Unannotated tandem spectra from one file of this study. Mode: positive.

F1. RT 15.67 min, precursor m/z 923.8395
923.8389 [100]
650.6170 [10]
649.6039 [6]
636.5965 [5]
622.5807 [9]
385.8679 [4]
378.9600 [5]
361.4230 [4]
324.6736 [5]
285.1442 [5]
225.2523 [4]
159.8288 [4]
97.1009 [4]
67.9421 [4]
64.0858 [4]

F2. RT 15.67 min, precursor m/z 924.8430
924.8427 [100]
543.3766 [6]
535.5637 [7]
413.8385 [7]
356.3751 [6]
353.1426 [6]
310.3154 [7]
308.7309 [7]
266.8457 [6]
193.8512 [6]
68.0553 [6]
65.9860 [5]

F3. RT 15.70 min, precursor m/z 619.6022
225.0638 [100]
153.8646 [76]
134.0918 [79]
94.9629 [72]
68.9717 [81]
57.0703 [90]

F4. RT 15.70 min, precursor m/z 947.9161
935.5199 [77]
606.9055 [65]
361.8009 [63]
357.2893 [70]
236.2786 [100]
147.1918 [64]
121.1234 [69]
97.9626 [63]
86.0503 [52]

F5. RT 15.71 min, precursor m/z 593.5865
593.5919 [82]
545.4959 [64]
417.1181 [74]
366.1419 [71]
85.1009 [81]
71.0856 [93]
57.0700 [100]

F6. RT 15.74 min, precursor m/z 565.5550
315.2423 [73]
241.2611 [70]
103.1095 [63]
71.0854 [100]
54.0602 [45]
51.0605 [57]

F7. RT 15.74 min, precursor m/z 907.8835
663.3881 [31]
620.5955 [100]
298.0681 [27]
227.1589 [25]
124.1605 [28]
106.1298 [30]
63.0626 [23]

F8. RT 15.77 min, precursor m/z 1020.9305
675.6578 [100]
594.7564 [31]
262.7437 [32]
233.7852 [29]
176.0210 [30]
108.1129 [26]
85.1011 [31]

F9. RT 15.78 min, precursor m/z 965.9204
796.4759 [49]
692.6486 [95]
691.6415 [100]
690.6464 [52]
649.1205 [50]
553.5114 [76]
543.6708 [47]
432.1244 [50]
334.2328 [53]
283.9670 [47]
198.8887 [45]
195.0498 [47]
171.9261 [42]
114.8999 [42]

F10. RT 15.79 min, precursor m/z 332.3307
332.3298 [100]
324.2726 [3]
240.2694 [4]
221.0602 [2]
167.8947 [2]
149.0595 [23]
91.0542 [3]

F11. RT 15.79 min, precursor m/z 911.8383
911.8298 [100]
896.3523 [26]
597.0609 [26]
139.9940 [21]
72.0270 [18]
64.8841 [17]

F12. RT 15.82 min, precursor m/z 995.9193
694.5141 [100]
395.3119 [80]
159.1755 [64]
94.1299 [66]

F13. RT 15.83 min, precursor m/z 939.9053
666.6332 [68]
665.6289 [100]
664.6330 [44]
553.5068 [54]
552.5054 [43]
370.2402 [32]
280.9499 [24]
103.8479 [27]
95.8730 [25]

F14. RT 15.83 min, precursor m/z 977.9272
704.6551 [84]
690.6389 [98]
594.5491 [64]
566.5193 [100]
124.8871 [59]

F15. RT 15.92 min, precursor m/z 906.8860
814.0930 [60]
633.5975 [100]
605.5410 [70]
368.3164 [49]
287.7674 [47]
253.8055 [57]
206.8688 [48]
143.8308 [45]
92.1098 [48]

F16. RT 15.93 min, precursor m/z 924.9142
522.6373 [100]
506.8943 [97]
401.2522 [99]
156.1208 [76]
96.0987 [69]
69.0694 [77]
67.9891 [74]
67.0539 [97]

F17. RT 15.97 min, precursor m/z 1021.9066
1021.9063 [100]
450.7039 [13]
434.3195 [13]
256.1535 [11]
84.0720 [10]

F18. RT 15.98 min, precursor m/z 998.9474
361.2303 [100]
294.6377 [85]
255.0474 [81]
107.7901 [86]
85.1011 [72]

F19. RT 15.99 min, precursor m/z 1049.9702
807.5288 [88]
764.6592 [80]
749.9633 [80]
748.7264 [100]
503.8182 [75]
365.1125 [69]
352.1684 [78]
340.8888 [68]
237.7504 [60]
211.1240 [66]

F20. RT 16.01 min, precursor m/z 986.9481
672.1770 [79]
630.2668 [100]
266.0459 [81]
168.4578 [75]
149.5918 [73]
121.3808 [70]
91.5551 [65]
73.8732 [76]

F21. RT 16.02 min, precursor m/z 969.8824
969.8782 [100]
924.0666 [9]
162.0413 [7]
150.1612 [8]
114.0519 [7]

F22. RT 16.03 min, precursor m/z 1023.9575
638.7509 [100]
184.1145 [73]
79.0975 [72]
73.9966 [63]

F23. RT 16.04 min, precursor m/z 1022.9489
765.6647 [95]
737.6340 [100]
463.6909 [47]
227.9804 [51]
215.0660 [46]
106.0967 [46]

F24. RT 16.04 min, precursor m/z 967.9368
694.6666 [82]
693.6626 [100]
665.6260 [50]
592.8314 [47]
581.5372 [46]
580.5375 [70]
553.5096 [45]
552.5062 [49]
471.4384 [41]
454.5130 [42]
364.1028 [38]
230.9368 [36]
178.1339 [48]
98.9738 [38]
90.9156 [35]

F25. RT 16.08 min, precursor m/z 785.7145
785.7070 [100]
678.6778 [28]
487.0089 [29]
417.3680 [31]
399.0711 [26]
309.2112 [23]
302.2393 [24]
204.0846 [24]
84.0408 [18]
55.9032 [20]

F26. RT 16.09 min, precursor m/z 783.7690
533.6925 [20]
372.3591 [25]
371.3567 [76]
370.3545 [100]
369.3501 [30]
213.1196 [17]
154.8668 [18]
137.0261 [16]
136.1196 [18]
90.9284 [18]
82.1054 [17]

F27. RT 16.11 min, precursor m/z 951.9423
678.6725 [90]
677.6690 [100]
489.2968 [39]
67.0661 [27]

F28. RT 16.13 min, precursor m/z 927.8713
927.8666 [100]
569.1868 [12]
382.0741 [9]
375.1770 [10]
294.9353 [9]
124.1439 [8]

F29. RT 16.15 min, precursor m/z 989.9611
976.9421 [100]
897.0819 [86]
702.6832 [84]
658.5662 [88]
494.8744 [82]
382.4189 [74]
131.8230 [73]
90.9798 [64]

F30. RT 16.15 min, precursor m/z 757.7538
499.2577 [39]
372.3610 [46]
371.3562 [100]
370.3530 [92]
369.3503 [35]
280.1733 [31]
74.9842 [31]
57.8906 [24]

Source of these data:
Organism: Homo sapiens
Instrument: Thermo Q Exactive Orbitrap
Genotype: THEM6 overexpression
Material: prostate cancer cells
Strain: CWR22res
Extract: butanol-methanol 1:1
This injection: chromatography: Reversed phase; Acquity CSH C18 (100 x 2.1mm, 1.7um); condition: CWR22res_T6_OE
Dataset: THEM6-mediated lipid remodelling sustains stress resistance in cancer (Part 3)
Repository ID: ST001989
